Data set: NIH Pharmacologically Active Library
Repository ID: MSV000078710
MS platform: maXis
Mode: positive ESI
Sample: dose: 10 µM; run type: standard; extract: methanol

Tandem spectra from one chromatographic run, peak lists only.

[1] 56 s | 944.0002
         M/Z       I(rel)
-------------------------
     195.172          260
     265.093          128
     403.175          123
     424.986          220
     439.163          145
     465.841          246
     466.834          163
     518.702          163
     531.862          185
     588.677          132
     602.094          110
     611.926          106
     640.724          163
     678.723          242
     694.913          163
     706.598          106
     800.615          163
     943.992          999

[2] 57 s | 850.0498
         M/Z       I(rel)
-------------------------
     276.964          133
     317.172          139
     335.944          117
     373.775          120
     471.980          157
     479.776          123
     479.981          114
     513.976          139
     524.885          123
     534.946          130
     543.928          123
     563.944          136
     663.010          139
     672.479          108
     797.318          108
     807.523          108
     808.001          999
     809.001          222

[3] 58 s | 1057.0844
         M/Z       I(rel)
-------------------------
     122.899          203
     136.072          518
     140.023          208
     140.070          256
     154.083          155
     203.980          283
     624.659          150
     739.943          166
     763.895          192
     895.612          203
     921.987          182
     943.990          999
     944.986          171
     945.045          272
     946.337          155
     946.973          192
    1038.620          139
    1039.993          150

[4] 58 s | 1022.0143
         M/Z       I(rel)
-------------------------
     101.003          217
     136.076          253
     519.482          217
     528.475          211
     545.981          193
     659.648          193
     712.377          205
     748.990          253
     769.997          199
     809.628          241
     943.986          999
     944.943          373
     945.001          397
     945.967          205
     946.012          205
     946.251          175
     949.474          150
     995.895          223

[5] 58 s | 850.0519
         M/Z       I(rel)
-------------------------
     101.988          141
     106.972          152
     254.971          178
     299.939          167
     336.656          130
     460.996          119
     500.974          115
     501.010          145
     563.973          115
     573.040          119
     615.121          167
     615.901          123
     675.950          149
     762.702          123
     778.220          119
     807.206          149
     808.003          999
     809.010          189

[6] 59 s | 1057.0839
         M/Z       I(rel)
-------------------------
     136.075          693
     137.083          166
     170.965          226
     206.055          247
     430.841          156
     531.999          226
     611.783          172
     624.893          161
     643.018          161
     729.073          172
     872.714          226
     915.362          220
     923.080          236
     943.991          865
     945.003          999
     946.091          161
     995.925          188
     996.026          156

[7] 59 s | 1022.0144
         M/Z       I(rel)
-------------------------
     101.013          155
     551.221           97
     562.516          122
     565.934          158
     620.944           93
     696.934           90
     718.771          119
     782.595          133
     817.991          126
     821.804           93
     866.892          104
     943.668           97
     943.995          999
     944.985          219
     945.022           90
     945.075          183
     996.924           93
    1001.933           86

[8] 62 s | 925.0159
         M/Z       I(rel)
-------------------------
     246.919           20
     247.932           21
     250.912           17
     413.927           17
     433.942           30
     454.932           17
     565.963           39
     566.959           18
     655.968           27
     657.968           28
     677.978          107
     678.960           25
     789.989          137
     791.001           20
     922.010          999
     922.130           24
     923.012          320
     925.011           19

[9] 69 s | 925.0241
         M/Z       I(rel)
-------------------------
     175.990           30
     221.949           26
     247.932           34
     321.932           51
     453.944           52
     454.933           26
     565.963           70
     655.983           29
     657.970           42
     675.975           34
     677.972          150
     789.986          132
     790.998           32
     792.009           40
     921.845           23
     922.007          999
     922.683           24
     923.013          385

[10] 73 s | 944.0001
         M/Z       I(rel)
-------------------------
      95.008          223
     377.439          309
     386.980          270
     444.904          237
     451.499          210
     480.487          335
     495.058          256
     498.489          309
     515.913          256
     545.962          223
     556.927          283
     639.012          296
     640.225          250
     708.170          256
     776.649          302
     828.091          230
     930.375          210
     943.989          999

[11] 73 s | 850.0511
         M/Z       I(rel)
-------------------------
     221.949          174
     244.928          205
     249.905          245
     319.928          227
     471.965          187
     483.685          183
     543.964          170
     563.979          196
     568.247          178
     583.987          187
     592.029          174
     609.088          196
     655.977          272
     675.960          201
     749.621          174
     807.997          999
     808.979          321
     810.013          236

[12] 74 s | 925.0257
         M/Z       I(rel)
-------------------------
     247.934           24
     250.921           31
     319.928           21
     321.934           22
     340.927           22
     341.938           34
     411.936           19
     433.947           41
     453.944           42
     563.968           18
     565.967           89
     657.969           37
     677.975           81
     678.964           21
     789.992          137
     790.992           56
     922.008          999
     923.014          320

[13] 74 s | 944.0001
         M/Z       I(rel)
-------------------------
     135.003          157
     391.200          208
     405.039          203
     410.339          264
     451.496          188
     507.494          274
     513.809          167
     566.739          274
     587.913          188
     603.257          193
     751.873          183
     821.946          279
     852.553          188
     885.040          162
     901.996          188
     908.468          183
     941.089          177
     943.986          999

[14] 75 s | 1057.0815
         M/Z       I(rel)
-------------------------
      80.081          201
     136.072          760
     138.045          172
     252.884          158
     326.925          225
     438.163          163
     462.822          215
     564.476          172
     579.915          186
     665.652          191
     811.917          186
     929.877          139
     942.953          177
     943.970          999
     944.151          186
     944.974          186
     946.029          191
     995.944          172

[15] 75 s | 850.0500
         M/Z       I(rel)
-------------------------
      98.001          216
     153.989          290
     173.997          234
     185.946          265
     245.937          265
     320.918          210
     411.962          240
     451.959          537
     471.965          222
     515.954          240
     543.963          222
     563.966          240
     636.930          228
     655.950          210
     663.066          234
     675.920          210
     717.751          240
     808.002          999

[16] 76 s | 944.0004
         M/Z       I(rel)
-------------------------
     171.069          362
     368.885          203
     442.494          319
     451.477          355
     452.497          268
     470.811          239
     546.930          261
     548.905          268
     566.962          253
     576.876          239
     611.778          333
     671.431          195
     675.682          297
     777.886          268
     829.977          268
     851.130          217
     901.969          290
     943.998          999

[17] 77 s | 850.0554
         M/Z       I(rel)
-------------------------
     133.978          199
     230.930          181
     243.007          176
     339.936          249
     379.030          185
     459.987          185
     461.658          176
     503.941          176
     552.006          226
     563.968          181
     603.971          190
     675.998          393
     676.985          176
     737.059          185
     743.302          176
     807.994          999
     809.003          244
     810.018          267

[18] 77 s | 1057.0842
         M/Z       I(rel)
-------------------------
     126.963          245
     136.074          228
     137.069          174
     345.137          170
     545.763          253
     789.990          149
     931.013          129
     941.793          162
     943.742          162
     943.992          999
     944.984          145
     944.996          352
     945.046          191
     946.024          253
     983.559          133
     994.952          145
     996.026          145
    1021.920          149

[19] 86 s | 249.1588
         M/Z       I(rel)
-------------------------
     136.077          999
     137.018          172
     137.069          494
     137.890          204
     154.083          526
     155.981          559
     178.907          236
     214.925          462

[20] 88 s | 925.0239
         M/Z       I(rel)
-------------------------
     215.974           26
     229.915           32
     238.952           21
     256.958           21
     321.930           48
     341.940           28
     453.947           34
     454.942           39
     565.956           43
     566.946           23
     657.977           27
     677.974          112
     678.977           47
     789.988          195
     791.010           34
     922.010          999
     922.180           21
     923.015          411

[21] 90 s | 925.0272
         M/Z       I(rel)
-------------------------
     167.937           30
     229.912           37
     250.921           32
     259.937           29
     299.931           30
     321.928           77
     341.941           45
     433.946           34
     454.928           29
     543.956           40
     545.958           39
     565.902           31
     565.964           54
     677.975          123
     789.990          121
     790.990           73
     922.008          999
     923.012          325

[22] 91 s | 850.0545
         M/Z       I(rel)
-------------------------
     155.983          176
     161.037          199
     161.973          185
     340.931          194
     388.967          157
     411.942          185
     431.944          194
     503.945          180
     543.988          157
     561.959          185
     563.956          180
     564.004          236
     639.429          157
     661.776          180
     675.999          194
     805.714          185
     807.997          999
     808.999          694

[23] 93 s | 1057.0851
         M/Z       I(rel)
-------------------------
     103.924          133
     120.956          162
     120.985          130
     134.966          117
     136.074          726
     204.905          130
     310.901           98
     543.955           89
     617.744           95
     648.728          120
     942.556          143
     943.277          120
     943.994          999
     944.971          228
     944.987          108
     945.991           92
     948.621           95
     948.811           95

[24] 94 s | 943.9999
         M/Z       I(rel)
-------------------------
     320.879          189
     325.226          121
     349.956          117
     395.483          333
     442.535          197
     444.971          159
     449.416          159
     498.976          204
     545.962          117
     581.729          125
     605.042          197
     693.748          125
     715.823          174
     789.967          144
     808.682          144
     902.013          129
     903.011          136
     943.993          999

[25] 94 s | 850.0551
         M/Z       I(rel)
-------------------------
      57.919          205
     153.005          229
     175.993          168
     222.955          159
     227.006          173
     256.974          182
     460.978          191
     482.955          224
     563.954          205
     602.885          210
     625.619          191
     635.961          191
     675.980          290
     687.492          177
     808.002          999
     808.997          458
     809.993          173
     850.050          201

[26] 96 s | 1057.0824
         M/Z       I(rel)
-------------------------
      76.923          138
     115.082          173
     136.075          625
     137.076          181
     154.998          177
     189.048          173
     529.042          130
     678.826          185
     707.265          161
     709.728          165
     727.967          142
     730.956          150
     894.503          153
     921.992          138
     944.007          999
     944.988          586
     945.956          118
     977.937          114

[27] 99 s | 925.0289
         M/Z       I(rel)
-------------------------
     247.934           33
     319.939           20
     321.930           38
     433.942           20
     453.945           37
     545.943           32
     563.965           19
     565.965           20
     566.960           32
     658.965           21
     677.978           90
     678.981           49
     789.992          122
     790.998           38
     922.008          999
     922.126           43
     922.819           19
     923.014          381

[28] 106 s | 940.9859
         M/Z       I(rel)
-------------------------
     184.998          377
     383.889          720
     424.469          606
     451.481          999
     478.038          393
     498.464          540
     501.820          524
     557.862          573
     565.972          491
     613.586          540
     657.961          753
     693.517          688
     697.091          590
     772.433          426
     791.646          720
     797.020          639
     866.932          622
     902.001          442

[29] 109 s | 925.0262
         M/Z       I(rel)
-------------------------
     175.988           23
     229.920           20
     319.933           33
     321.931           23
     339.938           24
     342.926           19
     433.947           26
     453.939           29
     545.951           19
     565.963           46
     677.971          120
     678.987           19
     789.995          146
     790.985           33
     790.993           47
     922.008          999
     923.016          319
     925.017           28

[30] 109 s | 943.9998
         M/Z       I(rel)
-------------------------
     216.928          937
     301.080          666
     341.923          853
     384.837          645
     388.445          687
     451.507          999
     492.947          729
     533.988          625
     625.350          645
     674.802          895
     727.692          791
     747.437          749
     856.829          874
     860.346          979
     868.861          708
     902.009          749
     906.699          708
     922.021          791

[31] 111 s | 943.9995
         M/Z       I(rel)
-------------------------
     340.078          197
     404.851          136
     414.320          212
     425.014          166
     433.480          242
     451.494          282
     452.501          192
     461.004          227
     480.478          222
     482.989          151
     499.487          242
     501.825          182
     512.826          146
     632.197          242
     726.689          187
     845.165          187
     848.896          161
     943.987          999

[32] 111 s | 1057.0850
         M/Z       I(rel)
-------------------------
      75.104          270
     135.911          247
     136.076          629
     137.076          200
     528.854          176
     602.465          241
     645.154          170
     652.037          241
     755.118          188
     770.189          264
     829.758          212
     933.564          306
     940.747          206
     943.882          165
     943.984          999
     944.992          494
     945.956          176
     947.977          194

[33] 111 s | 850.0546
         M/Z       I(rel)
-------------------------
     175.991          226
     217.083          226
     299.920          256
     303.866          226
     312.707          226
     401.941          261
     471.965          215
     542.841          244
     551.730          226
     563.970          296
     566.966          209
     583.972          314
     676.978          302
     769.190          256
     807.098          267
     807.990          999
     808.004          883
     808.990          221

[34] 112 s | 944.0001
         M/Z       I(rel)
-------------------------
     203.069          203
     288.860          244
     377.903          262
     395.487          221
     423.428          289
     432.929          217
     467.767          167
     480.482          230
     649.270          199
     651.768          172
     669.276          158
     682.642          244
     712.657          181
     725.589          149
     730.132          190
     885.945          158
     902.007          172
     943.991          999

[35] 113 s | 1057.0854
         M/Z       I(rel)
-------------------------
     107.966          253
     133.978          317
     135.001          324
     136.072          879
     138.080          232
     201.006          289
     263.185          204
     547.563          281
     634.932          239
     643.684          197
     701.680          260
     710.295          190
     777.419          211
     924.937          267
     943.993          999
     944.089          345
     944.969          415
    1005.027          218

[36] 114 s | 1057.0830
         M/Z       I(rel)
-------------------------
     123.938          143
     136.074          289
     137.074          181
     358.836          123
     448.846          116
     537.541          139
     838.940          170
     873.355          201
     896.558          131
     943.993          999
     945.008          174
     945.968          150
     946.030          143
     977.999          120
     992.317          123
     995.159          131
    1039.934          116
    1039.979          127

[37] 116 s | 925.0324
         M/Z       I(rel)
-------------------------
     175.993           29
     227.925           28
     299.930           21
     321.927           30
     339.940           27
     433.945           32
     453.944           21
     454.923           22
     545.968           23
     565.967           40
     655.974           22
     677.974           86
     678.974           21
     679.035           21
     789.990          116
     790.993           40
     922.010          999
     923.010          346

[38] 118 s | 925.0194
         M/Z       I(rel)
-------------------------
     247.933           33
     256.962           19
     319.939           27
     321.932           25
     339.937           20
     341.939           23
     433.953           30
     453.941           29
     565.963           73
     566.967           24
     675.981           20
     677.976          117
     678.977           30
     789.991          115
     790.998           23
     922.010          999
     922.281           18
     923.019          419

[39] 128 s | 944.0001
         M/Z       I(rel)
-------------------------
     223.904          159
     414.511          192
     451.477          155
     498.998          238
     499.789          138
     552.792          209
     597.108          125
     637.965          117
     689.691          196
     734.684          167
     755.178          188
     788.653          150
     789.995          155
     805.188          159
     904.046          125
     922.989          163
     929.197          184
     943.995          999

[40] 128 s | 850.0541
         M/Z       I(rel)
-------------------------
     217.964          192
     248.799          183
     301.726          230
     339.924          183
     346.973          178
     421.248          279
     429.965          259
     431.952          197
     441.987          192
     502.869          192
     523.947          183
     543.963          288
     563.981          197
     675.971          307
     676.018          183
     808.005          999
     808.990          346
     809.038          355

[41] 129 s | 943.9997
         M/Z       I(rel)
-------------------------
     317.101          696
     357.954          535
     370.814          607
     385.693          928
     424.477          571
     428.262          553
     451.494          999
     453.942          749
     480.469          732
     524.055          678
     536.696          856
     620.780          482
     678.904          642
     755.354          732
     771.731          678
     789.928          571
     888.739          517
     923.013          517

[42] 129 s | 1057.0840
         M/Z       I(rel)
-------------------------
     134.968          179
     135.004          294
     136.072          988
     137.074          205
     157.012          205
     611.694          142
     710.046          126
     713.779          174
     733.163          179
     800.029          158
     864.023          142
     902.049          131
     922.007          142
     943.989          999
     944.109          184
     945.003          221
     946.016          252
    1015.967          131

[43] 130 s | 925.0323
         M/Z       I(rel)
-------------------------
     247.923           32
     249.896           33
     250.913           30
     321.933           54
     341.943           25
     433.939           25
     453.942           39
     545.969           44
     563.975           35
     565.958           79
     657.975           36
     675.994           25
     677.975          149
     678.971           40
     789.992          191
     790.986           32
     922.009          999
     923.012          379

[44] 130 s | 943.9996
         M/Z       I(rel)
-------------------------
     293.991          820
     369.455          571
     386.467          803
     395.966          553
     442.489          946
     451.803          535
     478.891          571
     480.491          500
     498.491          785
     507.485          714
     528.470          607
     547.973          500
     574.789          678
     592.740          749
     600.835          589
     659.877          999
     710.030          714
     796.616          678

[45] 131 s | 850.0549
         M/Z       I(rel)
-------------------------
     237.976          197
     264.915          165
     278.961          154
     327.995          140
     433.936          143
     444.959          132
     501.014          140
     544.958          154
     612.719          190
     638.705          175
     675.960          140
     693.989          136
     807.341          168
     808.001          999
     809.014          247
     810.003          143
     810.999          132
     813.171          132

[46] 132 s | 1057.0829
         M/Z       I(rel)
-------------------------
      83.900          254
     115.157          228
     136.073          679
     137.079          158
     226.952          145
     340.974          140
     411.053          136
     494.814          140
     677.971          162
     806.906          145
     848.699          158
     929.507          140
     943.760          171
     943.986          999
     944.974          237
     945.956          171
     946.170          193
    1037.548          175

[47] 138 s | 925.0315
         M/Z       I(rel)
-------------------------
     166.036           21
     246.924           31
     254.971           27
     321.939           27
     360.924           27
     433.946           38
     451.945           23
     453.953           45
     545.960           22
     565.959           49
     566.968           24
     677.979          110
     678.976           47
     789.989          145
     790.994           86
     920.777           21
     922.008          999
     923.011          313

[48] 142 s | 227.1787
         M/Z       I(rel)
-------------------------
     114.090          999
     115.095          307
     118.966          350
     131.084          500
     131.972          438
     136.932          280
     142.956          342
     156.974          342
     159.071          333
     171.901          447
     184.982          254
     186.944          324

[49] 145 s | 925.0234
         M/Z       I(rel)
-------------------------
     250.918           25
     319.943           25
     321.928           45
     350.981           22
     433.937           28
     453.947           31
     454.928           32
     545.957           25
     563.974           25
     565.962           70
     566.964           25
     677.979           82
     678.969           24
     769.969           22
     789.997          154
     790.992           44
     922.010          999
     923.011          346

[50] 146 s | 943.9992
         M/Z       I(rel)
-------------------------
     167.944          104
     312.831          112
     324.279          216
     339.041          125
     395.483          162
     430.419          183
     451.987          196
     454.939          108
     616.083          142
     624.913          166
     628.346          125
     657.962          108
     731.720          108
     806.607          133
     863.684          129
     903.006          158
     923.764          100
     943.987          999

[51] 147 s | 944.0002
         M/Z       I(rel)
-------------------------
     126.963          788
     158.965          666
     236.961          683
     321.968          999
     424.461          736
     433.961          736
     451.481          736
     451.541          701
     523.814          613
     566.938          613
     628.759          788
     712.126          648
     753.888          841
     782.990          631
     815.232          648
     882.011          613
     902.001          648
     903.759          666

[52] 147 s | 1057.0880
         M/Z       I(rel)
-------------------------
      83.031          121
     118.060          170
     136.074          633
     136.113          166
     137.073          343
     565.962          132
     598.505          207
     677.960          147
     895.015          132
     908.090          121
     916.633          151
     917.959          128
     943.986          999
     944.984          230
     946.004          192
     991.163          143
    1007.939          117
    1039.889          124

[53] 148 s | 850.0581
         M/Z       I(rel)
-------------------------
     156.939          191
     216.946          191
     222.949          262
     310.056          251
     339.004          191
     359.949          240
     390.869          355
     523.927          207
     541.433          246
     649.798          262
     670.822          251
     695.977          218
     714.715          207
     717.847          262
     717.959          229
     808.001          999
     808.133          202
     810.010          202

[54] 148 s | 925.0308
         M/Z       I(rel)
-------------------------
     175.986           26
     299.929           24
     319.933           26
     321.933           39
     413.925           24
     433.942           34
     453.948           38
     545.972           24
     565.963           51
     566.955           24
     657.980           25
     677.975          101
     678.967           26
     679.045           23
     789.987          157
     790.973           33
     922.011          999
     923.014          350

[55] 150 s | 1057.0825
         M/Z       I(rel)
-------------------------
      93.998          213
     114.102          174
     135.007          209
     136.075          821
     137.048          269
     138.075          256
     140.065          200
     301.145          217
     555.040          200
     665.030          191
     677.851          130
     773.678          239
     803.043          143
     875.155          139
     933.467          152
     943.984          999
     944.091          161
     944.993          599

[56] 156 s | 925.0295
         M/Z       I(rel)
-------------------------
     247.928           31
     248.918           24
     319.937           28
     321.927           54
     328.969           26
     341.936           31
     453.945           25
     454.933           35
     545.946           22
     565.971           53
     677.975          105
     789.987          102
     790.996           45
     921.805           24
     922.007          999
     922.149           36
     923.008          391
     923.117           23

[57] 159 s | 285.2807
         M/Z       I(rel)
-------------------------
      95.049          364
     114.091          343
     132.907          239
     133.063          541
     148.116          156
     171.103          999
     172.062          479
     174.071          437
     188.067          250
     195.970          406
     213.925          603
     251.137          354
     272.208          395

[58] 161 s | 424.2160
         M/Z       I(rel)
-------------------------
      99.116          247
     107.979          133
     136.071          140
     152.043          201
     170.030          163
     170.051          330
     187.919          140
     188.056          148
     198.046          999
     206.063          140
     216.053          972
     234.066          273
     242.911          160
     280.996          152
     311.111          148
     311.260          186
     320.192          156
     321.140          148

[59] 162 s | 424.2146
         M/Z       I(rel)
-------------------------
      81.014          184
      84.018          189
     150.927          224
     152.044          219
     170.053          199
     198.047          383
     216.053          999
     217.066          229
     234.068          159
     235.077          259
     252.071          159
     253.141          174
     265.132          189
     295.190          179
     311.133          224
     312.141          219
     333.254          159
     342.233          199

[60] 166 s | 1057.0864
         M/Z       I(rel)
-------------------------
     126.871          155
     127.974           92
     134.998          103
     136.075          461
     137.071          100
     138.082          117
     154.078           97
     532.715          111
     543.751           94
     552.515           83
     565.990          117
     676.908           80
     738.594          117
     770.150          133
     883.637           94
     922.035           86
     943.987          999
     945.000          169

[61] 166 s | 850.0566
         M/Z       I(rel)
-------------------------
     134.984          187
     267.025          203
     273.177          145
     299.934          120
     328.969          153
     368.231          124
     370.929          145
     429.981          170
     450.843          158
     543.946          182
     563.954          137
     566.947          162
     598.743          170
     675.997          166
     695.983          162
     808.002          999
     809.012          357
     810.007          195

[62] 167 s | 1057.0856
         M/Z       I(rel)
-------------------------
      53.895          178
     110.121          232
     136.072          856
     136.115          193
     335.226          178
     460.363          188
     521.870          232
     674.834          223
     775.047          193
     802.745          168
     810.579          218
     922.034          223
     943.985          999
     944.928          237
     945.005          218
     946.034          277
     949.068          223
     955.923          183

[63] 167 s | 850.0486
         M/Z       I(rel)
-------------------------
     161.020          142
     175.988          127
     259.979          133
     299.926          145
     303.339          142
     328.980          170
     358.934          112
     419.115          142
     435.102          139
     485.271          145
     497.963          121
     505.452          130
     513.137          118
     540.868          130
     543.937          115
     582.876          109
     808.000          999
     809.991          112

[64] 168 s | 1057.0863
         M/Z       I(rel)
-------------------------
     136.074          829
     407.217          170
     579.921          165
     714.684          138
     758.048          191
     771.300          266
     808.597          159
     858.661          165
     914.646          159
     929.094          159
     943.985          999
     944.980          271
     945.034          356
     945.981          186
     946.042          149
     949.289          144
     950.203          207
    1039.902          175

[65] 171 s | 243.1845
         M/Z       I(rel)
-------------------------
      76.094           44
      87.037           42
      95.085           41
     101.972           54
     101.988           46
     102.092          999
     103.101           57
     104.095           40
     106.900           52
     108.082           47
     113.067           45
     116.966           48
     121.096           50
     123.116          404
     128.109          167
     164.981           39
     172.028           48
     184.166           59

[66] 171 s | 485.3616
         M/Z       I(rel)
-------------------------
      81.896           88
      91.868          120
     102.091          999
     103.094           79
     123.114          116
     128.104          102
     184.173           97
     210.853           79
     212.150           83
     234.848           58
     278.187          118
     291.209           76
     302.194          389
     303.199          171
     331.218           49
     382.891           49
     444.807           62
     485.356          164

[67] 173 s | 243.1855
         M/Z       I(rel)
-------------------------
      92.065          105
      95.090           83
     101.023          100
     102.092          999
     103.090          267
     105.067           86
     114.090           88
     117.093           83
     121.098           88
     123.116          601
     124.121          157
     127.003          110
     128.108          238
     134.943          126
     162.135           95
     171.171           93
     184.166           88
     203.103           91

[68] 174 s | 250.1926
         M/Z       I(rel)
-------------------------
      99.047          235
     101.023          235
     116.107          999
     117.111          251
     123.014          251
     123.116          609
     126.056          267
     132.904          267
     136.071          427
     145.050          951
     146.052          523
     176.104          240
     178.917          230
     202.057          310
     202.108          406
     208.927          240
     216.202          235
     235.105          305

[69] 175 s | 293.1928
         M/Z       I(rel)
-------------------------
      91.993          307
     102.086          307
     110.117          218
     123.122          295
     124.886          397
     143.095          403
     144.067          250
     145.050          999
     146.071          275
     156.100          340
     162.069          288
     169.099          250
     174.994          237
     187.094          320
     202.108          890
     228.139          320
     229.108          256
     245.148          743

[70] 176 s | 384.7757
         M/Z       I(rel)
-------------------------
     102.093          999
     123.111          425
     124.122          436
     126.051          882
     130.115          617
     138.003          510
     145.053          521
     162.079          595
     183.111          914
     189.826          531
     202.112          924
     203.114          404
     222.091          446
     227.132          457
     228.126          404
     245.162          659
     285.181          414
     362.230          574

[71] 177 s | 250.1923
         M/Z       I(rel)
-------------------------
      61.064          198
      67.031          184
      69.954          156
      96.995          163
      97.091          191
     102.090          376
     116.107          804
     117.111          166
     119.908          259
     120.059          280
     121.101          174
     121.118          177
     123.120          999
     128.106          163
     142.127          337
     146.076          170
     205.059          170
     248.090          195

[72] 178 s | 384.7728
         M/Z       I(rel)
-------------------------
      44.967          161
     102.092          999
     103.091          157
     123.119          860
     145.044          139
     162.074          293
     169.099          157
     184.168          161
     193.135          232
     202.107          542
     203.111          153
     212.879          143
     229.113          164
     234.179          203
     284.187          310
     303.183          164
     318.012          235
     324.211          168

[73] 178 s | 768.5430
         M/Z       I(rel)
-------------------------
     102.094          609
     102.112          382
     123.117          351
     128.107          398
     136.076          343
     184.171          359
     185.174          593
     238.953          281
     302.189          336
     324.218          507
     386.287          289
     436.008          390
     445.786          336
     455.822          398
     467.347          429
     468.351          531
     585.370          297
     768.534          999

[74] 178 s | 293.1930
         M/Z       I(rel)
-------------------------
      66.959           94
      77.918           79
      84.981           82
      93.069           84
      99.048          153
     102.092          316
     107.091           86
     110.096           81
     121.110           81
     123.115          301
     141.023          110
     145.052          377
     149.118          102
     193.148          102
     202.108          999
     202.148          100
     205.127           89
     262.098           79
